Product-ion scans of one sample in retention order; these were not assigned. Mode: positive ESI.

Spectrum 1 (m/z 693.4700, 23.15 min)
```text
1) m/z 674.6816: 509
2) m/z 657.4203: 309
3) m/z 647.3758: 694
4) m/z 635.6115: 155
5) m/z 634.5338: 213
6) m/z 623.4285: 370
7) m/z 611.6669: 398
8) m/z 605.1387: 325
9) m/z 585.2034: 290
10) m/z 573.0551: 875
11) m/z 556.5368: 170
12) m/z 551.5648: 269
13) m/z 511.3392: 378
14) m/z 507.3354: 361
15) m/z 483.5728: 999
16) m/z 467.1195: 343
17) m/z 406.2921: 599
18) m/z 404.7790: 139
19) m/z 388.9902: 833
20) m/z 361.1165: 165
21) m/z 339.1198: 123
22) m/z 316.7246: 461
23) m/z 285.0833: 88
24) m/z 222.1125: 241
```

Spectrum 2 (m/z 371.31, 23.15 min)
```text
1) m/z 364.4247: 128
2) m/z 354.2092: 167
3) m/z 353.2218: 120
4) m/z 352.6770: 181
5) m/z 342.7468: 75
6) m/z 335.1439: 143
7) m/z 332.9352: 69
8) m/z 330.1780: 41
9) m/z 326.6950: 67
10) m/z 326.0287: 93
11) m/z 311.2174: 131
12) m/z 302.9862: 61
13) m/z 301.1269: 144
14) m/z 299.2628: 285
15) m/z 293.3217: 55
16) m/z 290.1015: 51
17) m/z 286.1874: 53
18) m/z 272.9396: 189
19) m/z 272.2618: 43
20) m/z 259.0084: 999
21) m/z 240.8589: 318
22) m/z 225.0236: 93
23) m/z 220.2150: 51
24) m/z 187.0781: 71
25) m/z 147.0485: 305
26) m/z 134.9435: 40
27) m/z 128.9601: 436
28) m/z 110.9893: 101
```

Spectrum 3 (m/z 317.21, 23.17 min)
```text
1) m/z 299.1383: 999
2) m/z 281.1146: 261
3) m/z 271.2782: 67
4) m/z 263.1432: 93
5) m/z 257.0555: 34
6) m/z 251.1442: 39
7) m/z 247.1595: 82
8) m/z 243.1384: 30
9) m/z 239.1900: 32
10) m/z 229.1325: 189
11) m/z 225.0924: 47
12) m/z 221.0244: 50
13) m/z 215.2368: 61
14) m/z 211.0841: 63
15) m/z 207.0750: 41
16) m/z 205.0603: 364
17) m/z 203.1682: 107
18) m/z 201.2314: 53
19) m/z 199.0497: 30
20) m/z 197.1181: 29
21) m/z 187.0916: 108
22) m/z 185.1794: 99
23) m/z 183.1662: 45
24) m/z 175.1312: 47
25) m/z 169.0009: 31
26) m/z 147.0325: 30
27) m/z 145.0274: 30
28) m/z 119.0096: 41
```

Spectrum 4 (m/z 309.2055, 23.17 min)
```text
1) m/z 292.2441: 48
2) m/z 291.1187: 999
3) m/z 277.1877: 21
4) m/z 268.2056: 24
5) m/z 266.9983: 29
6) m/z 263.1045: 23
7) m/z 235.1278: 862
8) m/z 221.2395: 29
```

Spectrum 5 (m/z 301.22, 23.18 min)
```text
1) m/z 283.1034: 999
2) m/z 273.3158: 50
3) m/z 269.1671: 62
4) m/z 265.1327: 606
5) m/z 259.9419: 75
6) m/z 255.1301: 196
7) m/z 251.2291: 54
8) m/z 241.1064: 311
9) m/z 237.1448: 128
10) m/z 233.0880: 51
11) m/z 231.1043: 66
12) m/z 230.2618: 59
13) m/z 227.2796: 65
14) m/z 223.1386: 81
15) m/z 209.1134: 67
16) m/z 201.2094: 140
17) m/z 199.2022: 139
18) m/z 197.2349: 80
19) m/z 195.2434: 70
20) m/z 187.0114: 189
21) m/z 185.1192: 151
22) m/z 182.9745: 57
23) m/z 173.0626: 239
24) m/z 171.0317: 56
25) m/z 161.2087: 52
26) m/z 159.1389: 58
27) m/z 133.1376: 57
28) m/z 119.1476: 47
```

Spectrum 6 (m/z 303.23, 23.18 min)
```text
1) m/z 285.1724: 999
2) m/z 284.3422: 43
3) m/z 271.0841: 43
4) m/z 267.2251: 172
5) m/z 261.3084: 126
6) m/z 257.2723: 139
7) m/z 247.1324: 126
8) m/z 233.1495: 61
9) m/z 229.1447: 53
10) m/z 225.1777: 50
11) m/z 221.0369: 68
12) m/z 215.1304: 42
13) m/z 201.1912: 116
14) m/z 199.1194: 44
15) m/z 189.1929: 75
16) m/z 187.1879: 194
17) m/z 183.0151: 107
18) m/z 175.1801: 209
19) m/z 173.1386: 158
20) m/z 161.1593: 198
21) m/z 159.0441: 91
22) m/z 157.0549: 45
23) m/z 155.0620: 36
24) m/z 148.9519: 56
25) m/z 147.0561: 84
26) m/z 144.9829: 97
27) m/z 135.1074: 42
28) m/z 131.0107: 130
```

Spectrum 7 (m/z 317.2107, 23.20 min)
```text
1) m/z 303.0019: 34
2) m/z 300.1028: 999
3) m/z 282.9554: 46
4) m/z 282.0723: 233
5) m/z 272.0779: 42
6) m/z 264.0195: 106
7) m/z 254.2915: 70
8) m/z 249.1476: 40
9) m/z 248.2854: 113
10) m/z 247.2640: 70
11) m/z 238.1861: 29
12) m/z 230.0535: 266
13) m/z 229.2382: 26
14) m/z 218.1804: 69
15) m/z 213.0870: 111
16) m/z 211.9617: 53
17) m/z 209.9849: 46
18) m/z 207.1689: 30
19) m/z 206.1426: 208
20) m/z 204.9684: 132
21) m/z 198.0589: 51
22) m/z 185.0493: 48
23) m/z 184.0654: 90
24) m/z 177.9913: 23
25) m/z 173.1369: 30
26) m/z 165.1197: 22
27) m/z 158.0703: 31
28) m/z 118.0771: 35
```

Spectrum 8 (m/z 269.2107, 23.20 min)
```text
1) m/z 255.1874: 26
2) m/z 252.1449: 999
3) m/z 234.0982: 20
4) m/z 226.0153: 90
5) m/z 214.1629: 30
6) m/z 200.1215: 35
7) m/z 176.0824: 50
8) m/z 156.0750: 272
9) m/z 155.0515: 236
```

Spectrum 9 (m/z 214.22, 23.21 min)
```text
1) m/z 196.1660: 66
2) m/z 185.9647: 35
3) m/z 172.8576: 177
4) m/z 172.1052: 56
5) m/z 158.1058: 250
6) m/z 130.0466: 999
7) m/z 88.0857: 24
```

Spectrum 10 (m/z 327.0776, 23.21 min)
```text
1) m/z 310.0585: 325
2) m/z 309.1130: 180
3) m/z 292.1922: 267
4) m/z 291.2603: 120
5) m/z 286.2161: 63
6) m/z 279.2287: 92
7) m/z 269.1176: 55
8) m/z 268.2890: 56
9) m/z 267.0238: 73
10) m/z 264.1721: 72
11) m/z 252.9056: 56
12) m/z 252.1913: 116
13) m/z 250.9719: 160
14) m/z 249.2133: 52
15) m/z 234.1057: 956
16) m/z 232.9777: 477
17) m/z 230.0846: 775
18) m/z 229.0565: 285
19) m/z 228.0140: 108
20) m/z 227.0743: 55
21) m/z 217.0135: 129
22) m/z 216.0379: 999
23) m/z 214.9959: 587
24) m/z 203.0422: 54
25) m/z 172.1525: 64
26) m/z 153.9603: 160
27) m/z 152.9494: 191
28) m/z 147.0356: 100
```

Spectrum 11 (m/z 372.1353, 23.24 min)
```text
1) m/z 355.2018: 60
2) m/z 354.0694: 209
3) m/z 353.3760: 174
4) m/z 347.2339: 30
5) m/z 331.1611: 84
6) m/z 330.2069: 32
7) m/z 327.1169: 797
8) m/z 326.2981: 99
9) m/z 325.0078: 47
10) m/z 318.2447: 32
11) m/z 312.3217: 36
12) m/z 295.2115: 60
13) m/z 294.1914: 65
14) m/z 293.2542: 33
15) m/z 274.3232: 44
16) m/z 273.1729: 130
17) m/z 259.9974: 126
18) m/z 259.1084: 999
19) m/z 242.9084: 32
20) m/z 241.0211: 156
21) m/z 237.2807: 40
22) m/z 226.9912: 39
23) m/z 205.1421: 50
24) m/z 200.2456: 32
25) m/z 175.0791: 36
26) m/z 169.0064: 37
27) m/z 146.9443: 500
28) m/z 128.9592: 149
```

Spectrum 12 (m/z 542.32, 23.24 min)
```text
1) m/z 534.9962: 24
2) m/z 533.2167: 179
3) m/z 524.4109: 999
4) m/z 513.2141: 71
5) m/z 506.9586: 26
6) m/z 485.1512: 30
7) m/z 482.5017: 82
8) m/z 481.9821: 22
9) m/z 465.3641: 46
10) m/z 461.4446: 46
11) m/z 381.2332: 31
12) m/z 377.0014: 38
13) m/z 337.1161: 36
14) m/z 335.0697: 47
15) m/z 266.1951: 42
16) m/z 184.0615: 258
```

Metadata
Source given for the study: sea water
Acquired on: TSQ Vantage (Thermo Scientific)
Method: reverse phase LC, TSQ Vantage SRM, ESI
Material: surface seawater
Setting: coastal bay, surface water
Title: MetaboLights MTBLS293 - GNPS Metabolites from surface seawater collected in Narragansett Bay
Repository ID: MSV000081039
